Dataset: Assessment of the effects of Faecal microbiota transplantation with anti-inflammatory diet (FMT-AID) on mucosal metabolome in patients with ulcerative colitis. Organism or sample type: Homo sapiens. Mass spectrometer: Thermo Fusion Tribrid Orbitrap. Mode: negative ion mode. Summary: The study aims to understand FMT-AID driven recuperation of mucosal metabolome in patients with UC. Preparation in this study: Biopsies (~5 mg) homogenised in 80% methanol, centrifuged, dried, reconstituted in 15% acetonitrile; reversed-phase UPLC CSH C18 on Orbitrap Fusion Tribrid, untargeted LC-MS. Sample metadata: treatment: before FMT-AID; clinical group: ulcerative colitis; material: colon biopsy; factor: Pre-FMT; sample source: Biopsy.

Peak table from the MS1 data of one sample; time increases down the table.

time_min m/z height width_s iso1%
4.33 299.0539 2.1e4 50 -
4.33 205.0354 1.9e4 91 -
4.33 376.9818 1.8e4 13 -
4.33 358.9767 1.7e4 13 -
4.33 357.1781 1.2e4 25 -
4.33 329.1832 1.2e4 16 -
4.33 471.2211 1.2e4 14 -
4.33 381.0360 1.1e4 7 -
4.33 184.9930 1.1e4 20 -
4.33 187.0612 1.0e4 16 -
4.33 139.0035 9.4e3 84 -
4.33 151.0260 9.3e3 18 -
4.33 360.9563 9.0e3 13 -
4.33 138.9801 8.9e3 23 -
4.33 175.0611 8.2e3 14 -
4.33 607.0783 7.9e3 32 -
4.33 157.0869 7.8e3 93 -
4.37 428.0678 1.1e5 9 12
4.37 593.1470 1.0e5 9 33
4.37 351.0560 9.4e4 11 13
4.37 354.9998 8.8e4 14 19
4.37 362.0173 8.6e4 13 13
4.37 245.1144 7.4e4 11 -
4.37 300.0467 7.1e4 11 -
4.37 616.0914 5.5e4 18 21
4.37 197.0585 4.8e4 50 -
4.37 213.1245 4.7e4 20 -
4.37 431.0761 4.7e4 9 -
4.37 263.9971 3.8e4 9 -
4.37 445.1199 3.5e4 9 -
4.37 351.0054 2.9e4 9 -
4.37 430.0046 2.5e4 13 -
4.37 404.9822 2.4e4 14 -
4.37 246.9944 2.2e4 11 -
4.37 460.2416 2.2e4 16 -
4.37 368.0341 2.1e4 11 -
4.37 249.0494 2.1e4 11 -
4.37 265.0044 1.8e4 11 -
4.37 161.0818 1.8e4 11 -
4.37 496.0553 1.8e4 7 -
4.37 278.0523 1.6e4 9 -
4.37 355.1625 1.6e4 14 -
4.37 147.0450 1.6e4 11 -
4.37 481.0909 1.5e4 7 -
4.37 159.0298 1.4e4 132 -
4.37 170.0458 1.4e4 233 -
4.37 306.9990 1.4e4 11 -
4.37 402.1997 1.4e4 34 -
4.37 284.0658 1.3e4 9 -
4.37 387.1888 8.8e3 25 -
4.37 237.9166 8.3e3 18 -
4.37 183.0663 8.3e3 13 -
4.37 379.9900 7.4e3 11 -
4.40 217.1194 4.5e4 20 -
4.40 310.0022 3.4e4 13 -
4.40 360.0716 3.1e4 18 -
4.40 138.9874 3.0e4 137 -
4.40 542.0609 2.5e4 9 32
4.40 270.1462 2.3e4 16 -
4.40 633.0871 2.2e4 48 -
4.40 158.0458 2.2e4 59 -
4.40 220.0072 1.7e4 7 -
4.40 318.0100 1.7e4 11 -
4.40 313.9981 1.5e4 11 -
4.40 85.0293 1.4e4 84 -
4.40 426.0224 1.3e4 144 -
4.40 173.0455 8.8e3 23 -
4.40 116.9308 8.7e3 46 -
4.40 352.9843 8.4e3 9 -
4.40 384.1891 8.3e3 14 -
4.43 376.1186 7.0e4 7 -
4.43 426.0690 4.6e4 13 34
4.43 238.9129 3.5e4 54 -
4.43 300.1818 2.9e4 11 -
4.43 399.1513 1.7e4 7 -
4.43 677.0954 1.7e4 7 -
4.43 141.0192 1.2e4 462 -
4.43 418.1946 1.2e4 11 -
4.43 485.5632 1.0e4 36 -
4.43 341.1833 1.0e4 18 -
4.43 146.0458 9.9e3 197 -
4.43 355.1989 9.3e3 13 -
4.43 155.0349 9.2e3 253 -
4.43 88.0120 8.8e3 73 -
4.43 374.1571 8.6e3 7 -
4.46 445.5801 1.1e5 11 35
4.46 639.1187 9.5e4 7 -
4.46 609.1082 7.5e4 11 23
4.46 296.1002 6.2e4 9 -
4.46 655.1137 6.0e4 11 -
4.46 235.0725 4.5e4 9 -
4.46 65.2362 4.0e4 9 -
4.46 244.1304 2.9e4 18 -
4.46 497.1021 2.8e4 16 -
4.46 561.1688 1.4e4 9 -
4.46 671.0783 1.3e4 7 -
4.46 310.1774 1.0e4 16 -
4.46 436.1398 8.8e3 9 -
4.46 190.0509 8.1e3 7 -
4.48 190.0179 1.0e5 25 -
4.48 422.0261 5.4e4 7 -
4.48 395.0071 3.0e4 7 -
4.48 112.0402 2.7e4 32 -
4.48 486.6820 2.4e4 7 -
4.48 410.2049 1.1e4 14 -
4.51 405.0360 8.4e4 7 -
4.51 470.2259 5.5e4 14 27
4.51 409.1368 3.5e4 9 -
4.51 418.0135 2.3e4 7 -
4.51 659.1474 2.2e4 11 -
4.51 160.0695 1.3e4 306 -
4.51 258.0056 9.3e3 16 -
4.51 254.9171 8.2e3 41 -
4.51 492.2080 7.6e3 7 -
4.51 225.1133 7.4e3 16 -
4.54 285.9087 9.9e4 181 -
4.54 366.1308 5.6e4 11 -
4.54 146.9232 2.7e4 11 -
4.54 302.1182 2.3e4 11 -
4.54 414.2724 2.1e4 16 -
4.54 320.0519 2.0e4 61 -
4.54 241.8827 1.8e4 105 -
4.54 300.1567 1.8e4 14 -
4.54 426.1998 1.6e4 20 -
4.54 98.0246 1.6e4 378 -
4.54 261.8511 1.3e4 151 -
4.54 275.9188 1.3e4 124 -
4.54 212.9975 1.2e4 69 -
4.54 161.0026 1.2e4 36 -
4.54 410.0473 9.7e3 43 -
4.54 205.9327 9.3e3 48 -
4.54 283.9028 7.6e3 29 -
4.57 165.0417 6.3e4 11 -
4.57 294.0846 5.2e4 7 -
4.57 304.0788 5.0e4 11 -
4.57 626.2431 4.8e4 9 -
4.57 277.0599 4.2e4 9 -
4.57 241.0832 4.1e4 11 -
4.57 284.1618 3.0e4 12 -
4.57 226.9181 2.6e4 187 -
4.57 167.0349 2.1e4 11 -
4.57 246.0984 2.0e4 7 -
4.57 301.1520 1.9e4 12 -
4.57 369.1781 1.8e4 18 -
4.57 219.0776 1.7e4 12 -
4.57 278.1148 1.7e4 7 -
4.57 440.2881 1.6e4 12 -
4.57 248.9000 1.4e4 174 -
4.57 281.0893 1.2e4 7 -
4.57 114.0559 1.0e4 213 -
4.57 169.0142 9.9e3 23 -
4.57 248.0781 9.4e3 14 -
4.57 291.8652 9.4e3 23 -
4.57 359.8713 8.3e3 14 -
4.60 239.9031 1.0e5 181 -
4.60 388.0653 7.7e4 235 -
4.60 214.0486 5.5e4 322 -
4.60 673.0796 3.8e4 43 25
4.60 257.9138 2.6e4 148 -
4.60 352.1150 1.5e4 20 -
4.60 104.0207 1.3e4 121 -
4.60 144.1029 1.2e4 9 -
4.60 388.1728 1.1e4 14 -
4.60 219.0875 9.5e3 18 -
4.60 95.0249 8.9e3 34 -
4.60 421.8838 8.7e3 14 -
4.60 72.3441 8.4e3 25 -
4.60 112.9877 8.4e3 12 -
4.60 143.9347 7.3e3 32 -
4.63 91.0128 4.6e4 25 -
4.63 353.1833 4.1e4 12 20
4.63 365.8838 2.1e4 133 -
4.63 262.0393 2.1e4 12 -
4.63 293.1144 1.9e4 9 -
4.63 369.1306 1.7e4 9 -
4.63 188.0928 1.3e4 21 -
4.63 258.1461 1.3e4 18 -
4.63 233.9470 1.2e4 121 -
4.63 449.0970 9.8e3 18 -
4.63 269.1120 9.0e3 9 -
4.63 237.9078 8.5e3 12 -
4.63 641.1038 7.9e3 18 -
4.63 156.0301 7.6e3 11 -
4.63 241.8922 7.4e3 18 -
4.66 447.1922 3.6e4 9 -
4.66 164.9570 3.2e4 173 -
4.66 244.0286 2.8e4 21 -
4.66 324.1090 1.9e4 12 -
4.66 342.1673 1.7e4 9 -
4.66 326.1247 1.6e4 11 -
4.66 489.2316 1.2e4 7 -
4.66 373.1730 1.1e4 46 -
4.66 490.8176 8.4e3 50 -
4.66 508.8766 8.2e3 11 -
4.69 201.1245 7.9e4 16 -
4.69 663.1300 2.5e4 9 -
4.69 299.0635 2.3e4 9 -
4.69 809.3807 2.1e4 9 -
4.69 447.2099 1.9e4 21 -
4.69 394.1257 1.3e4 7 -
